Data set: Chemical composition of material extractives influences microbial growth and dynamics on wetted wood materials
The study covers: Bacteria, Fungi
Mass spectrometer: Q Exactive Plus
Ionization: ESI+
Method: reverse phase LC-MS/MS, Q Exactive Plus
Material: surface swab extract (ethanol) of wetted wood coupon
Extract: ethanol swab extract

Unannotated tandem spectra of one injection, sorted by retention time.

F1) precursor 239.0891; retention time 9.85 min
DOMINANT (above 50% of base peak): 105.033 / 163.075
INTERMEDIATE (10-50%): 59.049 / 81.070 / 95.086 / 107.085 / 109.101 / 119.085 / 135.117 / 147.117 / 203.180 / 221.153 / 239.089
MINOR (below 10%): 67.054 / 79.965 / 84.867 / 89.059 / 105.070 / 123.080 / 133.101 / 149.132 / 161.132 / 163.148 / 164.079 / 221.189 / 226.973

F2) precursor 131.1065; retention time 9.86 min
DOMINANT (above 50% of base peak): 113.964
INTERMEDIATE (10-50%): 77.999 / 78.999 / 88.004 / 115.964
MINOR (below 10%): 68.993 / 72.937 / 73.065 / 75.026 / 82.996 / 83.996 / 87.004 / 89.060 / 91.054 / 97.009 / 98.961 / 100.014 / 112.967 / 114.966 / 127.979

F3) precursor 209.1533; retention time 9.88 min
DOMINANT (above 50% of base peak): 59.049 / 84.960
INTERMEDIATE (10-50%): 125.986 / 149.060 / 177.054
MINOR (below 10%): 55.054 / 57.070 / 58.921 / 69.070 / 91.054 / 95.085 / 105.070 / 106.042 / 107.086 / 109.101 / 117.960 / 121.065 / 132.076 / 145.029 / 148.083 / 149.132 / 191.106

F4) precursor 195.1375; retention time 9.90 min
DOMINANT (above 50% of base peak): 113.963
INTERMEDIATE (10-50%): 72.937 / 81.033 / 89.059 / 163.075
MINOR (below 10%): 71.940 / 71.952 / 81.070 / 83.929 / 85.945 / 107.085 / 108.961 / 109.958 / 111.968 / 112.966 / 113.940 / 121.101 / 125.964 / 126.972 / 127.979 / 131.951 / 133.086 / 135.117 / 137.096 / 149.132 / 154.966 / 159.116 / 177.091 / 177.127 / 195.138

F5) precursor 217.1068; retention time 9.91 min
DOMINANT (above 50% of base peak): 111.044 / 155.070 / 173.081 / 217.106
INTERMEDIATE (10-50%): 69.070 / 83.049 / 101.059 / 157.101
MINOR (below 10%): 55.054 / 67.054 / 81.070 / 85.065 / 95.085 / 97.101 / 105.070 / 107.085 / 109.101 / 111.080 / 111.117 / 119.086 / 121.101 / 127.075 / 133.927 / 135.926 / 156.074 / 159.117 / 161.097 / 163.148 / 171.116 / 174.084 / 175.112 / 199.097 / 199.148 / 199.168

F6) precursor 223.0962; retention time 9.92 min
DOMINANT (above 50% of base peak): 149.023
INTERMEDIATE (10-50%): 97.969 / 113.964 / 137.964 / 141.958
MINOR (below 10%): 72.937 / 73.065 / 95.049 / 96.972 / 129.138 / 138.972 / 140.961 / 150.026 / 155.975 / 159.946 / 165.127 / 177.055 / 182.961

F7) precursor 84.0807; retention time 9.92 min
DOMINANT (above 50% of base peak): 53.002 / 56.050 / 84.081
INTERMEDIATE (10-50%): 53.025 / 65.998 / 70.036 / 73.913 / 74.096

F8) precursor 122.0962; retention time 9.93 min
DOMINANT (above 50% of base peak): 61.007 / 70.013
INTERMEDIATE (10-50%): 56.965 / 79.018 / 122.096
MINOR (below 10%): 70.980 / 77.020 / 81.070 / 86.026

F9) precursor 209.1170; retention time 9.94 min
DOMINANT (above 50% of base peak): 84.960
INTERMEDIATE (10-50%): 59.049 / 125.986
MINOR (below 10%): 81.070 / 93.070 / 107.085 / 117.959 / 121.065 / 149.060 / 149.096 / 151.111 / 191.070

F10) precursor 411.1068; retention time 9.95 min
DOMINANT (above 50% of base peak): 369.096 / 411.108
INTERMEDIATE (10-50%): 337.070
MINOR (below 10%): 62.058 / 75.026 / 81.069 / 124.023 / 345.008

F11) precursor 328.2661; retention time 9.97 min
DOMINANT (above 50% of base peak): 75.026 / 98.984
INTERMEDIATE (10-50%): 117.073 / 286.219
MINOR (below 10%): 72.902 / 72.992 / 85.918 / 89.042 / 93.036 / 112.071 / 127.160 / 200.119 / 202.135 / 304.229 / 325.947

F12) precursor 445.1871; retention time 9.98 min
DOMINANT (above 50% of base peak): 70.065
INTERMEDIATE (10-50%): 148.039 / 217.097
MINOR (below 10%): 120.044 / 201.103

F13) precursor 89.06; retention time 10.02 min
DOMINANT (above 50% of base peak): 70.065 / 72.044
INTERMEDIATE (10-50%): 72.080

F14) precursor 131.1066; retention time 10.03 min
DOMINANT (above 50% of base peak): 113.964
INTERMEDIATE (10-50%): 77.999 / 78.999 / 88.004 / 115.964
MINOR (below 10%): 68.993 / 72.937 / 73.065 / 75.026 / 82.996 / 87.004 / 89.060 / 95.012 / 98.961 / 112.966 / 114.966 / 127.979

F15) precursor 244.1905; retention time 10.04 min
DOMINANT (above 50% of base peak): 180.174 / 208.169 / 226.180
INTERMEDIATE (10-50%): 81.070 / 83.085 / 95.085 / 107.085 / 121.101 / 163.148 / 173.133 / 180.025 / 181.159 / 181.178 / 198.185
MINOR (below 10%): 55.054 / 57.070 / 67.054 / 69.070 / 79.054 / 93.070 / 97.065 / 97.101 / 109.101 / 111.080 / 114.091 / 124.112 / 125.096 / 131.085 / 135.117 / 138.127 / 171.020 / 190.159 / 209.154 / 209.173 / 227.164 / 227.184

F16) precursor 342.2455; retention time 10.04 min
DOMINANT (above 50% of base peak): 75.026
INTERMEDIATE (10-50%): 117.073 / 163.075 / 301.140
MINOR (below 10%): 54.067 / 91.054 / 93.036 / 95.085 / 100.112 / 138.023 / 181.049 / 256.209

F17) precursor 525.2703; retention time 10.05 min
DOMINANT (above 50% of base peak): 136.075 / 235.144
INTERMEDIATE (10-50%): 72.080 / 171.149 / 299.140
MINOR (below 10%): 71.935 / 144.158 / 199.146 / 263.137 / 365.079

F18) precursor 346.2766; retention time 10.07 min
DOMINANT (above 50% of base peak): 75.026 / 286.219
INTERMEDIATE (10-50%): 117.073 / 304.230
MINOR (below 10%): 76.025 / 89.042 / 93.037 / 230.212 / 232.069 / 242.230 / 287.221 / 305.233

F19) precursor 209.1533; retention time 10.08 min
DOMINANT (above 50% of base peak): 84.960
INTERMEDIATE (10-50%): 59.049 / 125.986
MINOR (below 10%): 51.044 / 57.070 / 73.065 / 89.059 / 95.086 / 117.959 / 121.101 / 126.972 / 149.059 / 149.132 / 191.070 / 195.066 / 209.153

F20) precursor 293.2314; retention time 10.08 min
DOMINANT (above 50% of base peak): 157.049
INTERMEDIATE (10-50%): 115.039 / 129.018
MINOR (below 10%): 59.049 / 61.890 / 95.086 / 101.059 / 111.007 / 133.049

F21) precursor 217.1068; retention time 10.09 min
DOMINANT (above 50% of base peak): 111.044 / 155.070 / 173.081 / 217.106
INTERMEDIATE (10-50%): 69.070 / 83.049 / 101.059
MINOR (below 10%): 55.054 / 67.054 / 81.070 / 83.085 / 85.065 / 93.070 / 95.085 / 107.085 / 109.101 / 111.080 / 111.117 / 112.047 / 119.085 / 121.101 / 127.075 / 129.069 / 131.085 / 135.117 / 135.926 / 143.085 / 156.073 / 157.101 / 159.116 / 161.096 / 163.148 / 175.113 / 199.097 / 199.149 / 199.170

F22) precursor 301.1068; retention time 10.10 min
DOMINANT (above 50% of base peak): 163.039
INTERMEDIATE (10-50%): 135.044 / 139.075 / 151.075 / 167.070 / 301.106
MINOR (below 10%): 75.026 / 107.049 / 124.052 / 137.023 / 165.091

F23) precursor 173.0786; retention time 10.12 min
DOMINANT (above 50% of base peak): 132.003 / 173.078
INTERMEDIATE (10-50%): 104.009 / 109.101 / 111.044 / 122.019 / 155.071
MINOR (below 10%): 67.054 / 130.966 / 150.014 / 162.850

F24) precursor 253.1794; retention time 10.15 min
DOMINANT (above 50% of base peak): 95.085 / 101.060 / 109.101 / 121.100 / 235.170 / 237.230 / 241.211 / 241.242

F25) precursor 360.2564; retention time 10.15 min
DOMINANT (above 50% of base peak): 75.026 / 230.081 / 231.065
INTERMEDIATE (10-50%): 163.076 / 182.190 / 256.208
MINOR (below 10%): 62.893 / 76.025 / 93.036 / 105.033 / 117.073 / 183.175 / 295.130 / 296.939

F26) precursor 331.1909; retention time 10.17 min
DOMINANT (above 50% of base peak): 91.054 / 98.984 / 203.106
INTERMEDIATE (10-50%): 75.026 / 77.023 / 149.024 / 149.060 / 331.189
MINOR (below 10%): 59.084 / 81.070 / 92.057 / 119.086 / 132.110 / 133.101 / 316.057

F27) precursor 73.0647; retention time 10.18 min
DOMINANT (above 50% of base peak): 73.065
INTERMEDIATE (10-50%): 71.713 / 73.564

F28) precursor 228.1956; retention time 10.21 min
DOMINANT (above 50% of base peak): 95.085 / 109.101 / 175.148
INTERMEDIATE (10-50%): 55.054 / 67.054 / 69.070 / 79.054 / 81.070 / 83.085 / 91.054 / 93.070 / 97.101 / 101.964 / 105.070 / 107.085 / 111.080 / 119.085 / 123.116 / 133.101 / 145.929 / 145.954 / 147.117 / 163.940 / 186.221 / 193.158
MINOR (below 10%): 71.049 / 97.064 / 100.956 / 116.952 / 119.975 / 121.101 / 123.080 / 135.117 / 137.096 / 151.148 / 176.151

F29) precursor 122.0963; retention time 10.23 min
DOMINANT (above 50% of base peak): 61.007 / 70.013 / 122.096
INTERMEDIATE (10-50%): 56.965 / 79.018
MINOR (below 10%): 77.020 / 81.070 / 88.023

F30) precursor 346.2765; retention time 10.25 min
DOMINANT (above 50% of base peak): 75.026 / 286.219
INTERMEDIATE (10-50%): 117.073 / 304.230
MINOR (below 10%): 76.025 / 89.041 / 93.037 / 230.211 / 242.230 / 287.222 / 305.231

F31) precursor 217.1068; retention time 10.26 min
DOMINANT (above 50% of base peak): 97.101 / 125.096 / 155.070 / 173.081 / 217.106
INTERMEDIATE (10-50%): 55.055 / 67.054 / 69.070 / 79.054 / 81.070 / 83.049 / 83.085 / 93.070 / 107.085 / 111.044 / 135.080 / 153.091 / 199.133
MINOR (below 10%): 69.034 / 89.060 / 91.054 / 95.085 / 98.105 / 101.060 / 109.101 / 111.080 / 117.070 / 121.101 / 126.099 / 156.074 / 163.148 / 171.101 / 171.138 / 199.097 / 199.150 / 199.169

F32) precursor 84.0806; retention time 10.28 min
DOMINANT (above 50% of base peak): 56.050 / 84.081
INTERMEDIATE (10-50%): 50.998 / 53.002 / 57.070

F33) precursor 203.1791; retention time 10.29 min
DOMINANT (above 50% of base peak): 147.117 / 203.179
INTERMEDIATE (10-50%): 81.070 / 93.070 / 95.085 / 105.070 / 107.085 / 109.101 / 119.086 / 121.101 / 123.117 / 133.101 / 161.132
MINOR (below 10%): 67.054 / 77.039 / 79.054 / 91.054 / 115.039 / 117.077 / 129.018 / 131.085 / 133.049 / 135.117 / 143.086 / 144.102 / 157.050 / 167.106 / 175.148

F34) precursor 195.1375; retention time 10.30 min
DOMINANT (above 50% of base peak): 113.963
INTERMEDIATE (10-50%): 72.937 / 112.967
MINOR (below 10%): 71.940 / 81.070 / 89.060 / 93.070 / 127.979 / 131.974 / 135.116 / 163.075 / 177.127

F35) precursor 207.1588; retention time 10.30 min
DOMINANT (above 50% of base peak): 84.960
INTERMEDIATE (10-50%): 59.049 / 73.065 / 115.964 / 125.986
MINOR (below 10%): 57.070 / 101.060 / 205.015

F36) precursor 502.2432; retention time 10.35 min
DOMINANT (above 50% of base peak): 95.049
INTERMEDIATE (10-50%): 67.054 / 225.091 / 329.152 / 431.185
MINOR (below 10%): 137.096 / 147.081 / 149.096 / 171.081 / 175.076 / 177.091 / 183.080 / 185.096 / 195.102 / 197.096 / 199.113 / 205.087 / 227.107 / 253.086 / 265.123 / 291.138 / 293.118 / 293.153 / 295.132 / 327.160 / 343.169 / 355.156 / 361.182 / 371.166 / 373.166 / 389.175 / 403.190 / 407.185 / 417.169 / 421.201 / 467.212

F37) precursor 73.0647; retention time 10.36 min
DOMINANT (above 50% of base peak): 73.065
INTERMEDIATE (10-50%): 72.044 / 72.081

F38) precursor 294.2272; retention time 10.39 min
DOMINANT (above 50% of base peak): 157.049 / 171.138
INTERMEDIATE (10-50%): 115.039 / 129.018
MINOR (below 10%): 57.070 / 158.053 / 172.142

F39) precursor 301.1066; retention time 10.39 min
DOMINANT (above 50% of base peak): 137.059 / 153.054 / 177.054
INTERMEDIATE (10-50%): 149.059 / 283.096 / 301.105
MINOR (below 10%): 57.949 / 66.044 / 75.026 / 80.892 / 109.101 / 113.060 / 121.064 / 125.060 / 138.063 / 151.039 / 154.058 / 161.060 / 167.034 / 245.079 / 251.754 / 273.113

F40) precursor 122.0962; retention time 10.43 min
DOMINANT (above 50% of base peak): 61.007 / 70.012 / 122.096
INTERMEDIATE (10-50%): 56.965 / 79.018
MINOR (below 10%): 77.020 / 79.054 / 81.069 / 94.044 / 95.049
